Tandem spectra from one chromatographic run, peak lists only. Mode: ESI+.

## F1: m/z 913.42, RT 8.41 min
ABUNDANT: 429.156,911.822,285.106,279.080,911.628,172.112,184.043
LESS ABUNDANT: 594.935,480.212,167.056,784.254,344.976,296.117,481.219,612.945,886.376,595.937,460.951,147.121,91.057,432.174,299.063,848.859,603.181,418.995,668.954,478.962,727.232,286.108,849.855,280.083,225.043,534.968,652.922,896.764,604.184

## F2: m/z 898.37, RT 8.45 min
ABUNDANT: 427.180,172.112
LESS ABUNDANT: 360.101,428.183,541.259,359.117,896.766,285.106
LOW ABUNDANCE: 643.306,444.206,231.059,361.105,542.262,184.043,173.116,170.096

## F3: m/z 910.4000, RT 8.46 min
ABUNDANT: 167.056,418.995,91.057,149.045,475.003
LESS ABUNDANT: 359.028,419.996,908.824,73.047,476.003,299.062,493.014,632.132,458.972,420.993,633.133,239.095,477.003,168.054
LOW ABUNDANCE: 360.029,494.014,604.101,459.972,400.984,285.105,225.043,634.130,605.101,344.976,622.110,279.079,495.012,300.061

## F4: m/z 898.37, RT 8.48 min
ABUNDANT: 427.180,172.112
LESS ABUNDANT: 360.101,428.183,541.259,359.117,896.770
LOW ABUNDANCE: 285.106,231.059,643.306,542.263,444.207,361.105,184.043,170.097,660.241

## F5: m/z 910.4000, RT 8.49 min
ABUNDANT: 167.055,908.825,418.995,91.057,149.045,475.003,359.028
LESS ABUNDANT: 419.995,299.062,285.105,476.004,420.993,73.047,493.014,293.095,632.132,279.080,360.029,458.971,477.002,239.095,184.042,494.012,225.043,172.112,633.131
LOW ABUNDANCE: 168.055,459.971,634.128,400.983,622.110,495.012,302.132,361.027,894.785,344.976

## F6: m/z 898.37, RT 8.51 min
ABUNDANT: 427.180
LESS ABUNDANT: 541.259,172.112,428.183,360.101,444.206,542.262
LOW ABUNDANCE: 359.117,285.106,643.306,361.105

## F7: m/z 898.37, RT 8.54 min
ABUNDANT: 427.180
LESS ABUNDANT: 541.259,428.183,172.112,360.101,542.262,444.206
LOW ABUNDANCE: 285.106,359.117,643.306,361.105

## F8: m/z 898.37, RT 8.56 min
ABUNDANT: 427.179
LESS ABUNDANT: 541.259,428.183,172.112,360.101,444.206,542.262
LOW ABUNDANCE: 643.305,285.106,359.117,361.105

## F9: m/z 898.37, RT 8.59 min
ABUNDANT: 427.180,172.112
LESS ABUNDANT: 360.101,541.259,428.183,896.769,359.117
LOW ABUNDANCE: 444.206,285.106,643.306,542.262,361.105,184.043,231.059

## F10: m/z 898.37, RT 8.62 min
ABUNDANT: 427.180,172.112
LESS ABUNDANT: 360.101,541.259,428.183,896.771,359.117,285.106
LOW ABUNDANCE: 429.158,643.306,444.206,231.059,542.263,184.043,465.193,279.080,361.105,170.096

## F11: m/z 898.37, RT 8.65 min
ABUNDANT: 427.180,172.112
LESS ABUNDANT: 360.101,541.259,428.183,429.158,896.771,359.117,465.193,285.105,643.306
LOW ABUNDANCE: 231.059,444.206,542.262,361.105,184.043,848.855,170.097

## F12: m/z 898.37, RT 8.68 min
ABUNDANT: 427.180,172.112
LESS ABUNDANT: 360.101,541.259,428.184,429.158,359.117,465.193,896.770,285.106
LOW ABUNDANCE: 643.306,444.207,231.059,542.263,170.097

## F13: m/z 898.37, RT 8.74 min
ABUNDANT: 427.180,172.112
LESS ABUNDANT: 360.101,428.183,896.775,541.259,359.117
LOW ABUNDANCE: 231.059,285.105,444.206,542.263,643.307,184.043,361.105

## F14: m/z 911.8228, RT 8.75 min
ABUNDANT: 911.823,594.936
LESS ABUNDANT: 167.055,91.057,299.062,344.977,418.995,460.951,285.105,149.045,848.857,225.043,73.047,595.937,668.955,461.954,478.963,849.859,172.113,285.011,239.096,534.972,184.043,774.844,612.946,286.110,669.957,359.029,479.964,154.123,775.836
LOW ABUNDANCE: 279.081,896.772,895.775,419.998,296.115

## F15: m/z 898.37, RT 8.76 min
ABUNDANT: 427.180,172.112
LESS ABUNDANT: 360.101,428.183,896.773,541.259,359.117,285.106
LOW ABUNDANCE: 444.206,361.105,231.059,542.263,643.304,848.859,688.237

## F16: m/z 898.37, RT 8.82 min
ABUNDANT: 427.180,172.112
LESS ABUNDANT: 360.102,896.778,428.184,541.260,359.118,285.106,643.306
LOW ABUNDANCE: 444.207,231.059,542.263,361.105,173.115,848.855,184.043,170.096,688.236,460.952

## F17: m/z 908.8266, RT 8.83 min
ABUNDANT: 908.827
LESS ABUNDANT: 167.055,299.062,460.951,91.057,344.977,149.045,359.028,478.962,418.995,225.043,239.095,461.952
LOW ABUNDANCE: 73.047,285.010,636.213,285.106,479.962,637.217,223.064,355.071,463.177,893.793,345.978,546.213,894.791,415.038,281.051,303.022,293.096,221.084,607.274,419.996,788.888,714.870,300.063

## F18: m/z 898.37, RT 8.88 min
ABUNDANT: 427.180,172.112
LESS ABUNDANT: 360.101,896.775,428.183,541.259,359.117
LOW ABUNDANCE: 231.058,444.206,643.306,285.106,542.260,536.968,91.057,850.851,184.042,170.096

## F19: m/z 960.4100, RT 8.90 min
ABUNDANT: 501.019,575.037,649.056,359.029,443.032,299.062,167.056,352.981,535.372,285.010,91.057,318.241,210.110
LESS ABUNDANT: 320.257,220.131,369.012,517.049,427.000,534.971,355.071,788.889,344.977,223.064,225.043,285.106,489.366,520.325,194.116,550.965,521.356,268.979,196.095,460.952,238.106,184.043,647.460

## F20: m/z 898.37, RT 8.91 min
ABUNDANT: 427.180,172.112
LESS ABUNDANT: 360.101,428.183,896.776,541.260,359.118
LOW ABUNDANCE: 285.106,542.261,361.107,444.207,231.059,643.306,91.057,850.855

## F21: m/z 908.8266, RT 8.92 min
ABUNDANT: 908.827,299.062,167.056
LESS ABUNDANT: 91.057,359.028,225.043,460.951,285.010,239.095,149.045,344.976,418.995,478.962,355.069,73.047,360.030,461.950
LOW ABUNDANCE: 268.978,300.062,534.969,303.021,420.992,223.064,346.973,227.022,301.060,281.051,636.209,893.799,361.028,463.179,895.797,479.963,637.219,221.085,154.123

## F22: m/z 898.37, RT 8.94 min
ABUNDANT: 427.180,172.112
LESS ABUNDANT: 360.101,896.776,428.183,541.259,359.117,285.106
LOW ABUNDANCE: 643.306,231.058,542.263,184.043,444.206,688.236,91.057,850.861,173.116,848.852,167.056,361.105

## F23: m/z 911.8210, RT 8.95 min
ABUNDANT: 911.821,167.056,299.062,91.057,359.029,225.043
LESS ABUNDANT: 344.976,285.010,418.995,149.045,594.937,239.095,300.062,361.026,360.028,301.059,460.950,419.997,73.047,612.947,355.071,227.023,478.964,346.974,595.936,356.073,461.951,285.105,345.978,420.993,303.021,342.998,184.043,287.006,357.069,281.051

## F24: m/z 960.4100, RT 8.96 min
ABUNDANT: 501.020,649.056,575.038,443.032,299.062,359.028,167.056,318.241,352.982,369.012,91.057,355.070,220.131
LESS ABUNDANT: 285.010,517.050,320.256,225.043,210.110,522.340,427.001,460.952,418.996,788.890,774.838,344.977,574.429,573.043,194.115,499.024,665.088,484.988,574.043,661.478,781.062,346.236,559.007

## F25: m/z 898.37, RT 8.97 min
ABUNDANT: 427.180,172.112,896.776
LESS ABUNDANT: 360.101,541.259,428.183,359.117,285.106,643.306
LOW ABUNDANCE: 231.059,444.207,542.263,91.057,167.055,184.043,170.096

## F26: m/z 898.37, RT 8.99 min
ABUNDANT: 427.179,172.112,360.101
LESS ABUNDANT: 896.779,428.183,541.259,359.117,285.105,444.206
LOW ABUNDANCE: 643.304,231.059,542.263,91.057,361.105,850.853,170.097,173.116,167.056

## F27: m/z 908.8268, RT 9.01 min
ABUNDANT: 908.827,167.055,299.062
LESS ABUNDANT: 359.028,91.057,285.010,225.043,171.014,418.995,239.095,149.045,344.976,355.070,268.978,361.025,73.047,360.028
LOW ABUNDANCE: 460.951,303.020,478.962,300.062,420.994,342.997,223.064,227.022,221.085,893.798,640.851,240.096,172.014,173.011,788.889,293.095,415.037,226.044,168.055

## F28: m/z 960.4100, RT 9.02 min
ABUNDANT: 501.019,575.038,649.056,359.029,443.032,299.062,352.982,285.010,427.000,788.890,369.013,167.056,225.043
LESS ABUNDANT: 517.050,320.257,714.870,91.057,220.131,418.995,344.977,355.070,772.858,522.340,559.006,484.987,460.951,665.088,149.045,499.024,294.994,478.962,73.047,574.042,774.836,350.986,499.040

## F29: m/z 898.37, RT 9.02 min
ABUNDANT: 427.180,172.112,360.102
LESS ABUNDANT: 896.774,541.259,428.184,359.117,285.107,231.059
LOW ABUNDANCE: 643.305,542.264,444.206,167.055,269.069,170.097,173.116,688.242,848.858

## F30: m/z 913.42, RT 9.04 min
ABUNDANT: 167.055,911.821,299.062,225.043,91.057,149.045,594.938,344.977,300.062,285.009,359.028
LESS ABUNDANT: 239.095,73.047,301.059,420.993,361.026,418.996,461.952,612.944,668.952,478.963,268.978,346.974,285.106,460.951,287.006,419.994,595.936,303.020,355.069,360.030,613.949,168.055,345.976,240.097,281.052

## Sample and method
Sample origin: Cyanobacteria
Acquired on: LTQ Orbitrap Elite
Study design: High-resolution MS2 and MS3 fragmentation experiments on the cyanobacterial natural product toronamide, acquired in targeted and data-dependent modes with HCD and CID. The runs compare acquisition methods rather than biological conditions.
Preparation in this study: LTQ Orbitrap Elite, high-resolution Orbitrap readout; targeted and DDA MS2 and MS3 with HCD and CID fragmentation.
Material: toronamide
Run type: standard
Method: targeted MS2
Project: Toronamide high-resolution MS2 and MS3
Repository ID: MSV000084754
